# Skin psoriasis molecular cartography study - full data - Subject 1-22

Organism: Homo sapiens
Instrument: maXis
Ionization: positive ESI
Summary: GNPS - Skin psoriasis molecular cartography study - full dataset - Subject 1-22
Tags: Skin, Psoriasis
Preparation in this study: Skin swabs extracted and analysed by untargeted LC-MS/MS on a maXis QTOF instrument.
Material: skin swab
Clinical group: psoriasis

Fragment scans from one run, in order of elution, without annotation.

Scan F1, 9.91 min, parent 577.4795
Mass;Intensity
233.1741;0.057
263.1642;0.253
282.2822;0.160
311.2484;0.075
325.3075;0.073
326.2976;0.091
391.2906;0.103
407.2055;0.152
574.5250;0.136
575.4615;0.099
577.4780;1.000

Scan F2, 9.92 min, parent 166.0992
Mass;Intensity
124.0866;0.196
166.0962;1.000

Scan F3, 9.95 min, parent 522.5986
Mass;Intensity
167.1032;0.134
198.1505;0.091
207.0627;0.084
270.3138;0.127
461.3530;0.108
519.0112;0.080
520.4681;0.058
520.5777;0.089
522.5956;1.000

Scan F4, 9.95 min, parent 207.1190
Mass;Intensity
148.0773;0.345
165.1163;0.366
166.0971;0.086
207.1215;1.000

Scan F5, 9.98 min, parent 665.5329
Mass;Intensity
139.0734;0.059
188.1368;0.049
221.1510;0.037
233.1696;0.067
283.0514;0.052
291.2108;0.052
315.1738;0.047
327.0941;0.033
523.4130;0.038
605.4576;0.039
662.5223;0.033
663.4999;0.185
663.5739;0.033
665.5308;1.000

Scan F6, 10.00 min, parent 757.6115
Mass;Intensity
117.0872;0.213
175.1355;0.085
187.1001;0.044
189.0637;0.053
189.1100;0.045
233.1710;0.091
309.2732;0.161
400.2042;0.044
407.2889;0.066
505.3224;0.056
754.6564;0.057
755.6035;1.000
755.9241;0.044
757.6126;0.791
